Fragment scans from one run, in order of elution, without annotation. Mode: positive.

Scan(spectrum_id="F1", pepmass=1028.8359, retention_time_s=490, m_z=[149.0221, 167.0327, 279.1583, 337.2743, 339.2894, 391.2807, 408.3094, 603.5297, 621.5170, 621.5421, 621.5680, 638.5665, 1010.7873, 1028.8501], ab=[81, 29, 69, 23, 157, 662, 62, 1000, 24, 33, 19, 875, 21, 83])

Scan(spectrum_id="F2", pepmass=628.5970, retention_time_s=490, m_z=[133.0942, 262.2516, 264.2677, 280.2628, 282.2846, 340.2918, 355.0745, 369.3513, 593.5369, 610.5688, 610.5941, 611.1671, 628.5927], ab=[26, 303, 119, 85, 14, 42, 43, 11, 137, 42, 14, 28, 1000])

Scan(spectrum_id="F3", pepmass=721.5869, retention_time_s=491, m_z=[59.0653, 184.0718, 262.2516, 264.2726, 313.1439, 369.3454, 369.3635, 370.3583, 431.3423, 580.5328, 580.5566], ab=[284, 501, 747, 150, 408, 842, 342, 710, 287, 1000, 167])

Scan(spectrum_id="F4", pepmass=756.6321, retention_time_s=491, m_z=[184.0715, 369.3468, 397.2968, 423.3058, 577.5161, 696.5781, 721.5683, 721.5930, 721.6151], ab=[89, 26, 68, 40, 1000, 10, 21, 78, 21])

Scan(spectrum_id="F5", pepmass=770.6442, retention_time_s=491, m_z=[239.2402, 313.2748, 313.2950, 339.2933, 411.3127, 437.3230, 439.3445, 453.3190, 497.3749, 577.5164, 579.5386, 735.6060, 752.6014, 752.6440], ab=[37, 23, 17, 18, 216, 288, 47, 14, 50, 1000, 23, 383, 18, 18])

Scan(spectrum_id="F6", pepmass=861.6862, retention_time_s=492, m_z=[59.0614, 184.0674, 588.4847, 770.5678, 801.6287, 803.6553, 803.6799, 841.3230, 843.6958, 861.6979], ab=[17, 159, 27, 278, 126, 142, 63, 97, 130, 1000])

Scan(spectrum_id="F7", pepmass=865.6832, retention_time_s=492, m_z=[59.0655, 95.0855, 184.0701, 585.4706, 599.5122, 682.6356, 806.5872, 807.5815, 830.6735, 848.6364, 865.6720], ab=[25, 32, 67, 40, 20, 64, 93, 47, 95, 323, 1000])

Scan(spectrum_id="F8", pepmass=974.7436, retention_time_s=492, m_z=[577.5237, 584.4943, 597.4596, 632.6320, 650.6396, 913.6425, 914.6604, 914.7336, 916.7270, 938.7168, 939.6935, 956.7251, 956.7611, 974.7380], ab=[61, 69, 54, 214, 65, 86, 914, 67, 115, 49, 97, 153, 113, 1000])

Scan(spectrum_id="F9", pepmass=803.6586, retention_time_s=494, m_z=[59.0623, 184.0727, 185.0755, 186.0762, 413.2644, 505.3928, 506.3810, 530.3833, 576.4970, 743.5795, 786.6218, 786.6688, 800.5671, 801.1047], ab=[42, 1000, 115, 35, 647, 44, 88, 111, 90, 69, 277, 39, 54, 48])

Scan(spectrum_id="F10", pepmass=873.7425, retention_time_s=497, m_z=[184.0732, 574.4174, 577.5157, 600.4458, 628.4649, 786.6049, 813.5986, 814.5556, 815.6951, 856.6500, 856.6933], ab=[180, 14, 17, 11, 10, 12, 13, 10, 1000, 19, 14])

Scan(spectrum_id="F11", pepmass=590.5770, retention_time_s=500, m_z=[200.2353, 222.7858, 222.8912, 227.1720, 236.2374, 250.2508, 370.3530, 573.4125, 590.5837], ab=[39, 27, 54, 68, 233, 111, 52, 65, 1000])

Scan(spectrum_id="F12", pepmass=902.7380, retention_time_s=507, m_z=[277.2163, 573.4901, 575.4995, 589.4764, 591.4984, 605.4713, 611.4637, 613.4739, 629.4719, 849.6915, 867.7043, 884.7324, 885.7044, 902.7304], ab=[26, 30, 84, 69, 81, 25, 44, 25, 111, 31, 100, 21, 286, 1000])

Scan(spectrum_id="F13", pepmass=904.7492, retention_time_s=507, m_z=[184.0730, 277.2150, 575.4974, 577.5131, 587.4635, 589.4781, 591.4947, 613.4780, 615.4946, 631.4863, 745.5938, 851.7030, 869.7137, 887.7166], ab=[327, 87, 324, 125, 141, 263, 323, 432, 129, 341, 271, 111, 1000, 667])

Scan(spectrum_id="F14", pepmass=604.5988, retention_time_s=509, m_z=[224.2543, 236.2347, 250.2514, 252.2711, 264.2370, 264.2690, 282.2755, 574.5682, 586.5940, 588.1694, 604.5961], ab=[7, 17, 27, 75, 12, 569, 116, 6, 126, 6, 1000])

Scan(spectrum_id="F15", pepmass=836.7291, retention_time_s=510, m_z=[88.1126, 102.1289, 184.0729, 363.2896, 537.4074, 539.3813, 603.5358, 695.6258, 716.4394, 776.6301, 777.5941, 801.6342, 801.6889, 819.6539], ab=[1000, 64, 811, 121, 393, 197, 390, 447, 170, 177, 413, 180, 210, 121])

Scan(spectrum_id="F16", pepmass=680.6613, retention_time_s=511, m_z=[59.0632, 369.3495, 381.2983, 383.3159, 407.3134, 439.2030, 495.2648, 551.3314, 575.4914, 603.5435, 604.6140, 607.3886, 663.4492, 680.6595], ab=[122, 76, 84, 83, 58, 99, 268, 338, 47, 55, 37, 469, 1000, 772])

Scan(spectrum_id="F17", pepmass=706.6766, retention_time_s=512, m_z=[59.0633, 184.0744, 239.2359, 252.2674, 264.2671, 338.2413, 369.3473, 370.3500, 545.4351, 579.7306, 630.6120, 688.5600, 704.3967, 706.6759], ab=[129, 16, 7, 11, 19, 26, 70, 91, 8, 23, 47, 9, 28, 1000])

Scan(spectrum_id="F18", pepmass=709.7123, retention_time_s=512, m_z=[59.0633, 88.1142, 264.2675, 336.1745, 341.2394, 431.3505, 504.4123, 604.5922, 604.6154, 619.4992, 622.6022, 622.6207, 674.5583, 709.7164], ab=[24, 448, 83, 29, 37, 83, 27, 248, 29, 20, 40, 93, 62, 1000])

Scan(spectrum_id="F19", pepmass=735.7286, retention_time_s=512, m_z=[88.1134, 184.0735, 264.2719, 282.2827, 575.4426, 612.5984, 630.6142, 648.6138, 648.6326, 675.5540, 700.5899, 718.5428, 733.1797, 735.7281], ab=[240, 13, 51, 16, 27, 16, 161, 62, 55, 38, 17, 13, 22, 1000])

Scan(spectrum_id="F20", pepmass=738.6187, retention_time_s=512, m_z=[135.1179, 315.1990, 367.3293, 369.3493, 395.3141, 437.3239, 439.3391, 465.3567, 579.5248, 580.5413, 605.5457, 702.5375, 721.5901, 738.6171], ab=[14, 17, 15, 244, 22, 356, 424, 13, 35, 22, 822, 41, 33, 1000])

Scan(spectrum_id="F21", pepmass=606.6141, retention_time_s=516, m_z=[266.2832, 284.2927, 294.3089, 340.3565, 588.6022, 606.6116], ab=[391, 70, 8, 163, 374, 1000])

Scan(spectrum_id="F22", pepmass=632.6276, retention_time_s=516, m_z=[262.2504, 263.2549, 264.2531, 264.2670, 266.2832, 268.2986, 280.2638, 284.2945, 366.3719, 430.3586, 614.6201, 615.6099, 632.6237], ab=[44, 24, 6, 7, 200, 16, 8, 39, 18, 7, 323, 8, 1000])

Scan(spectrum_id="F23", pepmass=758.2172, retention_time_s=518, m_z=[147.0648, 149.0454, 221.0815, 281.0492, 299.0595, 326.9629, 341.0134, 355.0683, 359.0273, 369.1240, 415.0351, 429.0890, 503.1017, 758.2144], ab=[11, 11, 30, 138, 40, 16, 66, 57, 15, 10, 59, 85, 127, 1000])

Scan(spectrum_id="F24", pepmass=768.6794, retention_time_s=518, m_z=[88.1122, 184.0713, 310.3110, 361.2661, 465.3570, 466.3683, 468.3661, 469.3600, 495.3922, 579.5299, 607.5531, 622.3121, 627.5377, 709.4838], ab=[526, 555, 611, 301, 353, 353, 202, 195, 668, 1000, 778, 233, 284, 187])

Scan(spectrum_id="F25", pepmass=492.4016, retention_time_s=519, m_z=[100.1141, 102.1292, 251.0557, 307.1109, 363.1638, 373.0967, 419.1942, 419.2312, 475.1906, 475.2886, 492.3999], ab=[51, 1000, 20, 282, 355, 99, 79, 337, 56, 406, 57])

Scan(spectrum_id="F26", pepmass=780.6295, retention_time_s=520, m_z=[88.1136, 184.0742, 265.2540, 369.3567, 479.3341, 481.3516, 481.3855, 493.3875, 507.3973, 591.5180, 591.5377, 605.5439, 721.4565, 763.6339], ab=[96, 125, 48, 61, 723, 583, 179, 251, 284, 202, 157, 1000, 46, 170])

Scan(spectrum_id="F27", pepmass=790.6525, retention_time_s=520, m_z=[88.1141, 151.0693, 184.0742, 308.2975, 488.3854, 489.3555, 489.3824, 491.3630, 517.3856, 605.5431, 605.5679, 730.6023, 773.6146, 790.6463], ab=[36, 36, 239, 68, 64, 565, 107, 709, 22, 558, 95, 130, 520, 1000])

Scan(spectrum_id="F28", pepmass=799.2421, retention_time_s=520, m_z=[59.0683, 149.0242, 167.0308, 279.1623, 391.2828, 392.2757, 437.3084, 605.5491, 799.2473], ab=[15, 161, 187, 64, 1000, 115, 81, 214, 164])

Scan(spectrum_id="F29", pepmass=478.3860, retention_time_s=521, m_z=[88.1135, 89.1004, 373.2359, 478.3791], ab=[1000, 11, 15, 203])

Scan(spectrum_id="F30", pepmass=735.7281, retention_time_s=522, m_z=[88.1132, 264.2681, 369.3510, 370.3516, 418.3335, 419.3359, 436.3497, 437.3524, 618.6137, 636.6118, 636.6370, 658.5991, 718.5242, 735.7265], ab=[219, 319, 161, 200, 196, 172, 150, 198, 1000, 151, 171, 440, 203, 702])

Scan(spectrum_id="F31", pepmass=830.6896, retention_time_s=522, m_z=[184.0723, 185.0733, 195.0362, 219.1337, 395.3533, 491.3646, 531.4043, 533.4190, 533.4391, 557.4199, 577.5148, 795.6641, 813.6555, 830.6866], ab=[142, 9, 29, 15, 8, 14, 73, 13, 9, 126, 104, 17, 192, 1000])

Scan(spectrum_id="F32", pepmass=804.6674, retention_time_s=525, m_z=[184.0746, 185.0875, 413.2616, 414.2681, 503.3631, 505.3839, 575.4872, 605.5660, 621.4836, 709.5726, 745.4594, 769.4868, 787.6068, 787.6437], ab=[441, 99, 775, 670, 1000, 711, 116, 119, 90, 129, 165, 134, 237, 861])

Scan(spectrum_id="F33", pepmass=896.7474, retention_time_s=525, m_z=[313.2740, 467.3722, 505.3832, 535.3878, 551.5023, 589.4775, 605.4629, 605.4901, 605.5394, 623.4849, 721.5872, 845.7144, 861.6902, 896.7433], ab=[22, 36, 24, 21, 248, 194, 48, 21, 18, 19, 63, 78, 46, 1000])

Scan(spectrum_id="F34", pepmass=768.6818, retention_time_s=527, m_z=[88.1135, 184.0707, 184.0829, 369.3492, 467.3674, 495.4011, 579.5023, 579.5328, 627.5233, 627.5717, 631.5043, 692.5816, 766.1865, 768.6762], ab=[130, 8, 12, 15, 99, 144, 8, 111, 19, 8, 23, 12, 16, 1000])

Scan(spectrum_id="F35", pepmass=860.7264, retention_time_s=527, m_z=[259.2070, 547.4612, 549.4816, 561.4377, 565.4948, 571.4722, 589.4866, 599.4919, 702.5510, 807.6782, 825.6819, 826.2926, 843.6686, 860.7388], ab=[99, 121, 114, 148, 139, 108, 102, 111, 69, 110, 1000, 75, 75, 111])

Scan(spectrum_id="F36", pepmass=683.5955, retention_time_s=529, m_z=[165.0886, 203.1104, 231.1398, 383.3085, 384.3145, 410.3376, 412.3829, 427.3554, 445.3637, 579.5693, 648.6033, 665.6987, 666.4454, 683.5926], ab=[83, 74, 44, 123, 142, 155, 46, 477, 383, 43, 51, 46, 58, 1000])

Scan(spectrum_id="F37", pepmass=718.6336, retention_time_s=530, m_z=[165.0879, 184.0749, 231.1449, 315.1900, 333.2072, 369.3500, 379.2973, 427.3536, 445.3668, 603.5267, 632.6232, 683.5918, 683.6426, 701.5445], ab=[62, 50, 66, 83, 79, 753, 52, 466, 365, 57, 75, 1000, 48, 208])

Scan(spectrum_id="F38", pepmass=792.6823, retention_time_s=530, m_z=[88.1127, 184.0770, 265.2477, 369.3515, 401.2021, 402.1865, 493.3732, 493.3963, 603.5352, 625.5506, 651.5201, 715.5896, 775.6270, 792.6771], ab=[489, 161, 84, 79, 41, 41, 103, 126, 76, 103, 210, 110, 86, 1000])

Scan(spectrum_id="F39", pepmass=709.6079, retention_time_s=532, m_z=[59.0643, 88.1140, 165.0937, 175.0785, 203.1045, 205.1216, 245.1504, 409.3415, 427.3550, 429.3643, 444.4544, 445.3653, 520.4349, 709.6047], ab=[42, 41, 136, 31, 51, 70, 80, 31, 532, 74, 32, 322, 47, 1000])

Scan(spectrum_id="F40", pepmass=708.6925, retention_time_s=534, m_z=[59.0626, 264.2723, 409.3277, 411.3470, 435.3441, 437.3651, 463.3677, 491.4114, 493.4210, 547.4603, 547.4793, 575.4904, 632.6240, 708.6903], ab=[130, 12, 37, 36, 17, 21, 18, 13, 18, 18, 16, 33, 40, 1000])

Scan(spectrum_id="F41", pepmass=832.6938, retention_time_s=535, m_z=[521.4572, 523.4669, 531.3931, 532.4004, 533.4248, 535.4313, 547.4711, 559.4319, 577.5154, 587.4717, 605.5537, 607.5593, 815.6664, 832.6940], ab=[90, 82, 268, 166, 266, 162, 62, 153, 95, 214, 69, 176, 1000, 588])

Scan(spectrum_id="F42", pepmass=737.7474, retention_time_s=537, m_z=[88.1133, 264.2671, 282.2786, 368.3898, 383.3666, 602.6074, 614.6243, 632.6279, 650.6306, 702.5563, 702.5718, 720.5213, 720.5840, 737.7421], ab=[382, 59, 10, 5, 12, 7, 31, 270, 83, 11, 15, 7, 12, 1000])

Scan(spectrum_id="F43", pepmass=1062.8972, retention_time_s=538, m_z=[282.2722, 310.3121, 413.2613, 637.5442, 638.5522, 672.6189, 777.5615, 871.7039, 1027.7623, 1045.8208, 1062.8884], ab=[15, 51, 121, 14, 21, 1000, 15, 11, 12, 114, 666])

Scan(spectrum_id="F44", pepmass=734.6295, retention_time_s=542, m_z=[184.0722, 327.0780, 435.3472, 437.3569, 439.3789, 463.3714, 489.3869, 547.4653, 573.4792, 575.4988, 601.5115, 717.5740, 717.6097, 734.6221], ab=[90, 34, 142, 192, 50, 72, 28, 72, 61, 72, 126, 38, 33, 1000])

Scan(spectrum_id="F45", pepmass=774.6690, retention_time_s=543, m_z=[88.1127, 184.0734, 221.0853, 222.0842, 223.0779, 295.1056, 296.1057, 297.1061, 371.1218, 477.3589, 537.4097, 575.4922, 756.5405, 757.2596], ab=[362, 583, 350, 101, 129, 127, 160, 134, 250, 102, 106, 130, 1000, 192])

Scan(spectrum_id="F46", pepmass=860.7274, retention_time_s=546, m_z=[179.1421, 277.2143, 547.4648, 549.4810, 561.4471, 563.4647, 573.4719, 575.4963, 587.4597, 589.4786, 615.4912, 825.6877, 843.6993, 860.7222], ab=[44, 122, 36, 470, 171, 201, 30, 140, 507, 272, 219, 42, 1000, 707])

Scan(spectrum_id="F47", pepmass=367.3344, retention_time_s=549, m_z=[88.1132, 131.1048, 145.0998, 147.1131, 157.1002, 159.1161, 213.1661, 220.9684, 227.1826, 255.2089, 280.0984, 325.9391, 367.3319], ab=[201, 31, 145, 32, 302, 169, 156, 40, 81, 86, 313, 97, 1000])

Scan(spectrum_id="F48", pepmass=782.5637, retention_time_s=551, m_z=[167.0690, 184.0728, 339.9931, 407.4290, 408.4283, 478.3340, 599.4949, 723.5007, 765.5963, 779.9907, 780.0413, 780.0630, 782.5593], ab=[7, 167, 6, 6, 24, 6, 13, 10, 19, 5, 9, 6, 1000])

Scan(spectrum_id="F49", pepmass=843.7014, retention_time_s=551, m_z=[137.1331, 179.1459, 184.0743, 277.2128, 311.2562, 549.4872, 561.4452, 577.5305, 587.4573, 589.4781, 615.4955, 756.5244, 756.5466, 843.6934], ab=[6, 9, 15, 25, 9, 183, 55, 13, 198, 97, 88, 15, 18, 1000])

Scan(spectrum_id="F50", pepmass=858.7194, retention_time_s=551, m_z=[184.0737, 523.4653, 549.4862, 557.4286, 575.5024, 577.5162, 585.4405, 613.4713, 763.5203, 775.5394, 823.5966, 841.6839, 841.7286, 858.7199], ab=[127, 23, 63, 22, 19, 30, 35, 17, 20, 20, 31, 166, 27, 1000])

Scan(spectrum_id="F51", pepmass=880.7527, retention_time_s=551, m_z=[277.2148, 313.2725, 547.4713, 549.4807, 551.4944, 573.4812, 577.5124, 589.4760, 617.5129, 811.6985, 827.7056, 829.7215, 845.7128, 880.7481], ab=[31, 22, 22, 57, 278, 150, 64, 361, 25, 28, 57, 104, 92, 1000])

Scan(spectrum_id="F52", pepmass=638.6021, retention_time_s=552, m_z=[243.1131, 297.2717, 339.2879, 354.3316, 382.3657, 383.3275, 384.3300, 453.1267, 565.2285, 603.5359, 621.3044, 621.4818, 621.6049, 638.5964], ab=[143, 91, 133, 254, 116, 385, 327, 112, 375, 193, 802, 131, 131, 1000])

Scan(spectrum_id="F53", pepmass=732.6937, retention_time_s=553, m_z=[88.1136, 147.1159, 165.0942, 184.0723, 191.1707, 244.2200, 337.2751, 351.1786, 368.3403, 369.3461, 370.3528, 371.3585, 697.5760, 732.6911], ab=[145, 20, 24, 174, 20, 34, 34, 28, 42, 219, 457, 285, 214, 1000])

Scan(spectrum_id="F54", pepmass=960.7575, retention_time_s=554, m_z=[88.1136, 601.5134, 615.4908, 625.5266, 639.5011, 641.5114, 643.5159, 663.4926, 891.6952, 914.6873, 925.7639, 925.8000, 942.6925, 943.7281], ab=[184, 253, 185, 157, 163, 126, 133, 152, 156, 131, 227, 149, 136, 1000])

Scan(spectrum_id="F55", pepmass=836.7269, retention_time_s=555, m_z=[279.2303, 491.4111, 517.4268, 523.4656, 535.4321, 537.4492, 549.4838, 551.5013, 563.4612, 565.4747, 591.4926, 776.6269, 819.6982, 836.7231], ab=[36, 57, 40, 311, 41, 152, 145, 117, 1000, 135, 677, 41, 765, 964])

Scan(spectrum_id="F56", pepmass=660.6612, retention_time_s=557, m_z=[57.0766, 252.2601, 264.2664, 266.2905, 278.2731, 278.2823, 280.2904, 282.2708, 292.2073, 292.2948, 296.2914, 642.6453, 660.6568], ab=[8, 17, 115, 12, 12, 40, 31, 28, 12, 140, 44, 37, 1000])

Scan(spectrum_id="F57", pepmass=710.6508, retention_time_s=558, m_z=[367.3292, 369.3504, 409.3315, 411.3435, 411.3804, 437.3602, 439.3775, 465.3939, 521.4510, 523.4650, 551.4849, 577.5110, 605.5515, 693.5762], ab=[75, 600, 220, 850, 97, 902, 162, 370, 167, 210, 98, 1000, 293, 79])

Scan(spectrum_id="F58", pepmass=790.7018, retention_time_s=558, m_z=[88.1134, 102.1285, 184.0716, 222.0887, 517.3755, 522.4600, 605.5300, 605.5484, 754.5190, 756.5479, 772.5483, 788.1031], ab=[944, 260, 991, 56, 64, 65, 69, 209, 233, 498, 1000, 53])

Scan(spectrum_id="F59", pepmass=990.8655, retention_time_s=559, m_z=[88.1132, 102.1284, 103.1316, 601.5225, 625.5162, 629.5536, 653.5421, 903.6853, 909.5250, 937.6802, 955.7531, 955.7904, 972.7220, 972.7615], ab=[207, 417, 170, 182, 232, 349, 522, 167, 224, 170, 889, 1000, 174, 608])

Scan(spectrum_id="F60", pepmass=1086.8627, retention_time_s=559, m_z=[135.1177, 275.2010, 293.2104, 311.2196, 369.3489, 429.3644, 488.3837, 576.4756, 619.5004, 619.5449, 679.5634, 696.5859, 696.6406, 1086.8510], ab=[14, 18, 40, 178, 652, 17, 14, 34, 294, 20, 144, 1000, 15, 387])

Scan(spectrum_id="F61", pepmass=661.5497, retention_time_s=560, m_z=[147.1183, 161.1320, 189.1619, 193.1924, 229.1958, 243.2168, 257.1987, 257.2224, 264.2568, 264.2711, 292.3026, 293.2059, 369.3519, 661.5417], ab=[87, 66, 36, 27, 29, 40, 21, 31, 21, 32, 72, 172, 1000, 504])

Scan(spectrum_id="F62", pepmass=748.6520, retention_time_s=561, m_z=[88.1132, 184.0735, 185.0807, 341.0936, 369.3522, 449.3616, 451.3754, 475.3856, 575.5137, 577.5232, 730.5406, 730.6979, 731.4679, 748.6559], ab=[134, 107, 43, 102, 106, 108, 75, 51, 76, 38, 85, 287, 43, 1000])

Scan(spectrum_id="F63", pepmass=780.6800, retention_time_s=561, m_z=[102.1289, 146.9775, 184.0741, 369.3522, 481.4282, 493.3395, 549.4846, 597.4799, 619.4932, 621.5129, 721.4773, 745.6074, 763.6423, 780.6744], ab=[269, 29, 115, 23, 27, 34, 142, 110, 23, 38, 163, 119, 25, 1000])

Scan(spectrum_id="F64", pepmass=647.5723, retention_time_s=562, m_z=[95.0901, 149.1292, 149.1378, 161.1329, 175.1504, 177.1635, 256.2968, 279.2295, 319.2580, 359.2861, 369.3439, 369.3705, 371.2939, 647.5677], ab=[11, 14, 19, 15, 15, 15, 19, 115, 7, 22, 208, 22, 37, 1000])

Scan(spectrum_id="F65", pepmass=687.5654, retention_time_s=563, m_z=[133.0995, 135.1208, 147.1160, 149.1315, 161.1307, 189.1550, 235.1632, 243.2080, 301.2153, 319.2226, 369.3484, 636.3995, 685.3800, 687.5592], ab=[12, 15, 16, 10, 9, 8, 12, 18, 31, 100, 284, 10, 32, 1000])

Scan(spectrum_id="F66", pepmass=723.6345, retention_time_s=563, m_z=[59.0633, 59.0873, 88.1143, 102.1265, 370.3536, 423.3564, 424.3254, 438.4021, 578.5308, 663.5330, 687.6254, 688.6221, 706.5618, 723.6327], ab=[147, 13, 42, 7, 32, 21, 14, 21, 16, 9, 26, 57, 26, 1000])

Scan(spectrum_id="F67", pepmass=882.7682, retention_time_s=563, m_z=[313.2733, 547.4683, 551.5001, 571.4658, 573.4828, 575.4984, 577.5070, 579.5221, 591.4923, 623.5022, 847.7285, 865.6796, 879.9194, 882.7587], ab=[11, 22, 282, 57, 67, 185, 12, 13, 141, 38, 16, 24, 14, 1000])

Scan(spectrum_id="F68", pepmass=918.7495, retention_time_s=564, m_z=[577.5155, 589.4816, 601.5151, 603.5341, 604.5283, 605.5416, 615.4925, 840.7134, 858.7169, 865.7380, 882.7569, 883.7621, 900.7408, 918.7430], ab=[19, 19, 118, 35, 20, 23, 21, 21, 37, 19, 25, 385, 85, 1000])

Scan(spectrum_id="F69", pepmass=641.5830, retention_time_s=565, m_z=[257.2322, 309.2776, 310.2800, 369.3577, 581.2610, 639.4822], ab=[59, 339, 129, 1000, 44, 93])

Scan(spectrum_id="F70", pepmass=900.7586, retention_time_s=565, m_z=[277.2139, 577.5152, 589.5119, 591.5297, 601.4750, 601.5218, 603.4947, 613.4789, 615.4946, 627.4770, 813.6147, 865.7263, 883.7295, 900.7460], ab=[29, 14, 87, 27, 46, 13, 88, 117, 37, 33, 16, 19, 363, 1000])

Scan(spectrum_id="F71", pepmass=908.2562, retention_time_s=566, m_z=[341.0157, 355.0677, 357.0701, 429.0869, 430.0835, 431.0899, 577.5165, 578.5181, 589.4827, 601.5185, 634.5080, 857.7493, 890.7647, 908.2539], ab=[35, 81, 29, 84, 40, 69, 108, 40, 28, 56, 48, 27, 37, 1000])

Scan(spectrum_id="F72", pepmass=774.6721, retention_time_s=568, m_z=[88.1137, 111.0939, 184.0701, 264.2617, 384.3291, 475.3683, 477.3921, 518.4760, 573.4835, 756.5527, 756.7210, 772.1046, 774.6616], ab=[218, 10, 41, 13, 12, 7, 7, 28, 19, 33, 21, 13, 1000])

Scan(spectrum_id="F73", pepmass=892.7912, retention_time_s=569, m_z=[263.2347, 313.2730, 545.4960, 575.4985, 577.5128, 592.4918, 593.4986, 601.5146, 603.5302, 839.7424, 857.7527, 874.7792, 875.7477, 892.7838], ab=[27, 27, 23, 256, 573, 22, 27, 846, 50, 97, 1000, 40, 60, 595])

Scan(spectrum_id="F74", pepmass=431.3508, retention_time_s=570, m_z=[89.1172, 109.0976, 137.0510, 151.0779, 163.1088, 165.0522, 165.0875, 167.0694, 193.0836, 203.1010, 207.1040, 301.2876, 413.3400, 431.3469], ab=[15, 17, 28, 93, 20, 41, 31, 414, 83, 34, 103, 28, 129, 1000])

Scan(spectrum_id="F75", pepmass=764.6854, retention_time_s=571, m_z=[102.1290, 184.0713, 465.3833, 467.4126, 493.4239, 519.4273, 519.4454, 521.4576, 547.4691, 575.4974, 579.5328, 729.6140, 762.2318, 764.6790], ab=[227, 9, 44, 9, 148, 23, 43, 42, 72, 23, 95, 9, 35, 1000])

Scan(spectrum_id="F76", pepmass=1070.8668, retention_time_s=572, m_z=[277.2155, 277.2278, 295.2271, 369.3498, 391.2863, 607.4005, 663.4474, 663.5648, 680.4719, 680.5806, 680.6070, 941.6942, 1035.8420, 1070.8562], ab=[46, 32, 397, 535, 20, 20, 109, 1000, 26, 55, 77, 80, 26, 595])

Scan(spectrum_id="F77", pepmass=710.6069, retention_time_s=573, m_z=[219.1739, 311.1571, 341.2029, 342.2108, 397.3709, 427.3559, 428.3649, 521.3874, 561.4266, 577.4559, 633.4889, 633.5192, 675.6228, 710.6125], ab=[55, 77, 199, 231, 84, 33, 104, 48, 38, 465, 128, 1000, 69, 184])

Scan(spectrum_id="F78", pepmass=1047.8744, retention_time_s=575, m_z=[184.0731, 369.3553, 370.3523, 573.5026, 575.5051, 640.5807, 644.4893, 656.5863, 657.5978, 769.6329, 887.6784, 970.8233, 1029.7689, 1047.8773], ab=[96, 118, 79, 21, 39, 45, 16, 73, 71, 55, 15, 15, 27, 1000])

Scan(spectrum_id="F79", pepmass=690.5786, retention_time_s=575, m_z=[163.1492, 177.0930, 217.1433, 304.2293, 321.2360, 369.3491, 370.3599, 372.3674, 453.3319, 630.4709, 655.6058, 673.4973, 673.5534, 690.5824], ab=[80, 60, 79, 62, 112, 299, 187, 52, 114, 90, 69, 186, 279, 1000])

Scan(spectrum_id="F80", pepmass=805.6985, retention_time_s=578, m_z=[59.0632, 413.2611, 414.2874, 415.2172, 532.3986, 548.4521, 578.5037, 606.5345, 667.4850, 745.5297, 769.6215, 769.6619, 787.7714, 805.6953], ab=[128, 27, 20, 27, 60, 15, 71, 32, 17, 71, 14, 18, 14, 1000])

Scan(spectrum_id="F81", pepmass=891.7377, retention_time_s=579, m_z=[545.4501, 546.4564, 571.4644, 572.4676, 577.5133, 578.5184, 591.4918, 592.4963, 603.5300, 604.5294, 617.5101, 618.5093, 874.7479, 891.7284], ab=[54, 73, 26, 41, 65, 98, 120, 219, 26, 51, 126, 285, 277, 1000])

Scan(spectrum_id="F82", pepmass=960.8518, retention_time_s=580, m_z=[88.1134, 339.2889, 605.5463, 615.4952, 625.5099, 631.4861, 633.5794, 647.4984, 649.5148, 659.5220, 661.5381, 925.7808, 943.7288, 960.8401], ab=[93, 13, 17, 22, 31, 19, 16, 20, 204, 12, 13, 21, 58, 1000])

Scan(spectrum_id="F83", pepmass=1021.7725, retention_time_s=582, m_z=[59.0618, 184.0768, 219.1747, 765.5614, 795.6025, 822.6573, 944.7822, 961.5958, 961.6262, 961.6843, 1021.7778], ab=[13, 16, 11, 16, 16, 22, 30, 24, 24, 24, 1000])

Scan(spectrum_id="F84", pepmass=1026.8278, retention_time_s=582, m_z=[102.1293, 184.0730, 427.3476, 429.3670, 432.3583, 445.3665, 445.4049, 446.3760, 487.3713, 546.4406, 548.4357, 939.7322, 973.6306, 1026.8403], ab=[27, 54, 45, 72, 40, 195, 36, 65, 43, 28, 45, 95, 42, 1000])

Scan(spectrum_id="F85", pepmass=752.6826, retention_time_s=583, m_z=[88.1130, 453.3904, 467.4074, 479.4047, 481.4376, 493.4211, 495.4367, 507.4377, 509.4467, 535.4729, 537.4842, 551.4963, 563.4903, 577.5169], ab=[546, 788, 199, 1000, 182, 545, 281, 360, 313, 267, 273, 192, 407, 636])

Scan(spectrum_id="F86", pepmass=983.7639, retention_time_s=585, m_z=[59.0628, 428.3578, 429.3710, 430.3728, 446.3658, 487.3693, 488.3766, 503.3688, 898.6771, 898.7227, 923.6595, 966.7288, 966.7612, 983.7779], ab=[46, 56, 95, 36, 25, 52, 29, 24, 85, 39, 171, 67, 28, 1000])

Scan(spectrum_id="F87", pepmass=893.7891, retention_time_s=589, m_z=[547.4683, 548.4707, 571.4688, 572.4720, 573.4844, 574.4866, 595.4677, 596.4708, 597.4827, 598.4854, 620.5267, 621.4819, 622.4856, 876.7093], ab=[308, 485, 152, 276, 604, 1000, 141, 298, 111, 270, 111, 176, 417, 682])

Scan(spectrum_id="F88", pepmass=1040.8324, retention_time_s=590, m_z=[102.1295, 427.3514, 428.3627, 429.3699, 430.3700, 431.3441, 445.3638, 487.3753, 488.4201, 503.3734, 503.4044, 938.6394, 1005.7889, 1040.8380], ab=[53, 22, 81, 162, 25, 20, 114, 144, 71, 115, 26, 31, 19, 1000])

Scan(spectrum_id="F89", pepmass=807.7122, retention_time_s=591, m_z=[59.0634, 184.0725, 185.0793, 493.4224, 495.4146, 495.4497, 507.4463, 508.4307, 509.4470, 549.4795, 577.5026, 579.5461, 772.6567, 807.7109], ab=[97, 141, 18, 57, 20, 35, 35, 31, 20, 67, 35, 19, 93, 1000])

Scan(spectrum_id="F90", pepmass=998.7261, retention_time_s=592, m_z=[102.1324, 221.0742, 239.0992, 296.0948, 429.3696, 430.3725, 445.3606, 446.3735, 669.4836, 670.4834, 963.7692, 981.7104, 981.7259, 998.7199], ab=[18, 17, 38, 16, 208, 212, 20, 69, 18, 63, 29, 36, 22, 1000])

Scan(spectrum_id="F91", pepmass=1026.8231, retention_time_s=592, m_z=[88.1137, 102.1297, 165.0883, 391.3126, 427.3675, 429.3715, 430.3749, 445.3647, 446.3758, 517.4861, 648.5008, 900.6843, 1009.7634, 1026.8262], ab=[46, 34, 13, 15, 13, 581, 116, 165, 71, 14, 24, 21, 28, 1000])

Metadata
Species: Homo sapiens
Clinical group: metabolic syndrome
Time: visit 1
Material: plasma
Project: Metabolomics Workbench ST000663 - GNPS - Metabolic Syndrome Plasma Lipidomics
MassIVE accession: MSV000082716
